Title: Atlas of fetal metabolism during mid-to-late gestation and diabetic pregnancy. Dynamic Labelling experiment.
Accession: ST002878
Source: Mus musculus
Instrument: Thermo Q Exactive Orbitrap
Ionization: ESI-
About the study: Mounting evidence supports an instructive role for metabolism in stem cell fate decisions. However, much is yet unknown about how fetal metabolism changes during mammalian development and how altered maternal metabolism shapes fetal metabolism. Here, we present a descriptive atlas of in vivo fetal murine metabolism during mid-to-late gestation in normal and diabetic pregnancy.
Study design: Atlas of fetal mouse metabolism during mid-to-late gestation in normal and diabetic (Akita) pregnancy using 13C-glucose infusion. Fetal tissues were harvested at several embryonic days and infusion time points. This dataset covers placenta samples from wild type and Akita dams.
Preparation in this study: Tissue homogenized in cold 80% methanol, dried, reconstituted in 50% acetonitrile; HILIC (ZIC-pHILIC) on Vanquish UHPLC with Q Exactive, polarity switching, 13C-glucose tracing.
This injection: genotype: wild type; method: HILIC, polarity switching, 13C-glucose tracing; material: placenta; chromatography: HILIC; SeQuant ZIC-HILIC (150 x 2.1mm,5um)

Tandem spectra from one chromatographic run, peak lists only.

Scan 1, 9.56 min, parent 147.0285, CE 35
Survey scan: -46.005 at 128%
strong (>30%): 85.0283 87.0075 101.1313 129.0184 147.0276

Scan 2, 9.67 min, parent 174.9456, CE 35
strong (>30%): 78.9576
medium (5-30%): 158.9242

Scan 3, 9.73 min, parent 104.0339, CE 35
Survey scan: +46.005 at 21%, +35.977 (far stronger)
strong (>30%): 60.0076 72.0077 74.0234 104.0339

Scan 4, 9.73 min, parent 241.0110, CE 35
strong (>30%): 78.9577 96.9683 241.0112

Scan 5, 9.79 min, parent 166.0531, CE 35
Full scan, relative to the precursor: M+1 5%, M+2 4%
strong (>30%): 79.9559 166.0531
weak (<5%): 80.9638

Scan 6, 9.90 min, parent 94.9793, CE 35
strong (>30%): 76.9687 94.9793

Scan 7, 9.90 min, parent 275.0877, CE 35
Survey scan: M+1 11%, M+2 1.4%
strong (>30%): 128.0340 146.0445
medium (5-30%): 102.0547 127.0497 195.0766
weak (<5%): 169.0969 239.0666

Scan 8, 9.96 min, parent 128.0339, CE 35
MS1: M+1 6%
strong (>30%): 128.0340
medium (5-30%): 79.9559
weak (<5%): 56.0429 82.0284

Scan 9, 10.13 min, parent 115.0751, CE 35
strong (>30%): 71.0125 115.0750
medium (5-30%): 71.0489
weak (<5%): 50.9965

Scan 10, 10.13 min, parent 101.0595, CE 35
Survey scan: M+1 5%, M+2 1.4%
strong (>30%): 52.8764 65.5293 73.5879 75.4247 91.1857

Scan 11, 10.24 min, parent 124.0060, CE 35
strong (>30%): 79.9560 124.0061
medium (5-30%): 94.0281 121.9756

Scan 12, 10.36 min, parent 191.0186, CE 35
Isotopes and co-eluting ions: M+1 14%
strong (>30%): 85.0282 87.0074 111.0074
medium (5-30%): 129.0183 191.0196
weak (<5%): 58.0244

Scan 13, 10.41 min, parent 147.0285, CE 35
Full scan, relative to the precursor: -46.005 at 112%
strong (>30%): 85.0280 87.0074 129.0173 147.0278
medium (5-30%): 74.0441 111.0191 129.8611

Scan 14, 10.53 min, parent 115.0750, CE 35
strong (>30%): 71.0125 115.0751
medium (5-30%): 71.0488

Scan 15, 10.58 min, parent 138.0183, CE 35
strong (>30%): 78.9577
medium (5-30%): 73.0282 91.1834

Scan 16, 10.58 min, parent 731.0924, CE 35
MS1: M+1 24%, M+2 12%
strong (>30%): 143.0447 236.0653 272.0887 294.0704 306.0757 326.0420 328.0581
medium (5-30%): 128.0337 153.0647 160.0057 179.0457 210.0872 219.0377 250.0814 254.0778 296.0451 360.0285 516.9366

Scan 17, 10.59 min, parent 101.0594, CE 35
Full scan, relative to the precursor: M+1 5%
strong (>30%): 101.0594
weak (<5%): 50.9881 56.9943 60.9915

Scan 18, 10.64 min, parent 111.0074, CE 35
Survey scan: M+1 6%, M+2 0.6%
strong (>30%): 68.9943
medium (5-30%): 87.0358 94.9793 96.0338

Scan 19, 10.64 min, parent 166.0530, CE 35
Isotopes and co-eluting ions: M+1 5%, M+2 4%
strong (>30%): 79.9559 166.0531
weak (<5%): 80.9637

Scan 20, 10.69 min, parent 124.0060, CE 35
strong (>30%): 79.9560 124.0061
weak (<5%): 100.0335

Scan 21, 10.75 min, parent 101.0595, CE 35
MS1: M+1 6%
strong (>30%): 78.6823 80.2616 89.7734

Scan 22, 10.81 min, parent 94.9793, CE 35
strong (>30%): 76.9686 94.9792

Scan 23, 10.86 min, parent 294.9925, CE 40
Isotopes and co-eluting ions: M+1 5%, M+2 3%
strong (>30%): 111.0074
medium (5-30%): 154.9973
weak (<5%): 85.0280 129.0180 136.9869 138.9863 199.0043

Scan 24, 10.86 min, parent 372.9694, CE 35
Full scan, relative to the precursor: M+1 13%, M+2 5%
strong (>30%): 111.0074
medium (5-30%): 85.0280 154.9974 155.0145 198.9531
weak (<5%): 129.0179 199.0040 216.9635

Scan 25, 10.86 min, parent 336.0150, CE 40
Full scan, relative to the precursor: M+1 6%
strong (>30%): 80.9636 96.9683 124.0061 136.0058 166.0168
medium (5-30%): 78.9577 79.9557 144.9178 208.0271 220.0294 237.8231 274.8802
weak (<5%): 72.0750

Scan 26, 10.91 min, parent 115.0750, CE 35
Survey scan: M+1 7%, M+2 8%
strong (>30%): 71.0124 115.0750
medium (5-30%): 59.0127 71.0488

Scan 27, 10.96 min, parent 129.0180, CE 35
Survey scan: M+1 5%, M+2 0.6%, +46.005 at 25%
strong (>30%): 85.0281
medium (5-30%): 58.9925 68.9943 129.0178

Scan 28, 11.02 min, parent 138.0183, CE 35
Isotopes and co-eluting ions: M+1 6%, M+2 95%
strong (>30%): 78.9577
medium (5-30%): 73.0282

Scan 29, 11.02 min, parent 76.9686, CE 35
strong (>30%): 76.9686
medium (5-30%): 75.9609

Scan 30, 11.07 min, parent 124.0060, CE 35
strong (>30%): 79.9559 124.0060
